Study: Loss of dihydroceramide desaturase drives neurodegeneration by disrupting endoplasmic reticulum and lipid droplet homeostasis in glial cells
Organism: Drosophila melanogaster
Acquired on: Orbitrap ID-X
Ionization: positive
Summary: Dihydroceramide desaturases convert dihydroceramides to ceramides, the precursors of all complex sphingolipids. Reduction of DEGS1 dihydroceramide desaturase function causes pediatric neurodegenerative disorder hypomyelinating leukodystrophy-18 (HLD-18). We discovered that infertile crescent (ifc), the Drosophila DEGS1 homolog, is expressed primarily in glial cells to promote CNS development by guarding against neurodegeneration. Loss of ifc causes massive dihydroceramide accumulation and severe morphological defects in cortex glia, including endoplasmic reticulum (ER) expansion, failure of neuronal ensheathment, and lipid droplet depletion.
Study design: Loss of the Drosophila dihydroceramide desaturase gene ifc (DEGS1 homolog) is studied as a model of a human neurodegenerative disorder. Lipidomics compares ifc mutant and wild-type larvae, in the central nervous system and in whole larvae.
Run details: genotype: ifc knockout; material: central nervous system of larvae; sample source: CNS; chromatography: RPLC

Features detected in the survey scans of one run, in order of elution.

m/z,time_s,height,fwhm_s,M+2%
891.679,1006,6.3e4,6,-
909.533,1006,5.3e4,7,-
1214.347,1006,4.2e4,5,-
798.093,1007,1.9e5,4,-
787.639,1007,1.7e5,4,-
787.646,1007,1.6e5,5,-
916.636,1007,9.7e4,6,-
887.543,1007,7.3e4,8,-
749.589,1007,7.1e4,6,-
810.087,1007,5.2e4,4,-
1190.384,1007,5.2e4,6,-
512.416,1007,5.0e4,11,-
859.689,1007,4.8e4,7,-
860.524,1007,4.8e4,5,-
1286.857,1007,4.2e4,3,-
934.527,1007,4.0e4,7,-
887.721,1007,2.6e5,6,-
877.664,1007,6.0e4,6,-
1215.348,1007,5.5e4,4,-
963.566,1007,4.6e4,4,-
805.573,1008,8.2e4,5,-
906.555,1008,4.5e4,6,-
839.567,1008,4.4e4,4,-
1201.379,1008,4.3e4,6,-
837.624,1008,4.1e4,7,-
552.635,1008,8.9e4,13,-
809.084,1008,2.7e5,5,-
984.546,1008,2.6e5,8,18
876.570,1008,2.3e5,8,22
714.504,1008,1.2e5,6,-
895.566,1008,8.7e4,8,-
938.540,1008,8.0e4,8,-
907.556,1008,7.3e4,6,-
412.777,1008,6.2e4,3,-
988.505,1008,5.7e4,9,-
1010.486,1008,5.1e4,6,-
1218.753,1008,4.2e4,5,-
888.546,1008,4.1e4,6,-
1264.895,1009,2.3e5,5,-
870.552,1009,1.5e5,8,-
786.635,1009,1.4e5,9,-
1006.528,1009,1.3e5,9,-
866.541,1009,1.0e5,9,-
806.075,1009,7.6e4,6,-
826.560,1009,7.5e4,6,-
962.564,1009,6.8e4,6,-
889.727,1009,5.1e4,5,-
801.081,1009,4.9e4,6,-
880.619,1009,4.8e4,5,-
966.522,1009,4.8e4,8,-
961.544,1009,4.4e4,4,-
1278.911,1009,1.2e5,4,-
1250.879,1009,6.2e4,5,42
1199.772,1009,2.3e5,5,35
1028.510,1009,7.4e4,7,-
1306.891,1009,6.1e4,5,46
1265.898,1010,2.0e5,5,19
1215.746,1011,2.7e5,5,44
1220.831,1011,5.6e4,6,-
816.574,1011,1.9e5,7,18
586.438,1011,8.9e4,7,-
951.518,1011,5.2e4,7,-
631.496,1011,1.0e5,5,-
673.543,1012,2.7e5,5,-
700.234,1012,2.3e5,6,36
711.541,1012,7.6e4,4,-
242.917,1012,7.2e4,5,-
691.566,1012,5.9e4,6,-
978.537,1012,4.3e4,9,-
687.559,1012,2.1e5,6,-
643.491,1013,7.2e4,5,-
724.525,1013,8.7e4,4,-
728.265,1013,4.6e4,5,-
708.613,1014,1.2e5,5,-
722.629,1014,5.2e4,4,-
847.479,1014,1.3e5,3,-
938.465,1014,1.1e5,3,-
825.497,1014,9.4e4,4,-
778.477,1014,6.4e4,5,-
960.447,1014,6.1e4,2,-
936.568,1014,4.8e4,5,-
614.484,1015,5.3e4,4,-
916.483,1015,1.6e5,4,-
1492.581,1015,4.0e4,2,-
804.623,1016,1.8e5,2,-
1480.030,1016,1.8e5,3,-
824.472,1016,1.5e5,3,-
746.569,1016,9.8e4,4,-
652.484,1016,8.6e4,5,-
656.582,1016,7.8e4,3,-
830.489,1016,7.4e4,6,-
819.481,1016,6.5e4,11,-
952.577,1016,4.5e4,2,-
792.461,1016,4.2e4,3,-
818.638,1016,1.3e5,3,-
210.134,1016,1.2e5,35,-
895.505,1016,1.2e5,9,-
1107.267,1016,7.9e4,8,-
848.514,1016,5.8e4,4,-
440.358,1016,5.6e4,8,-
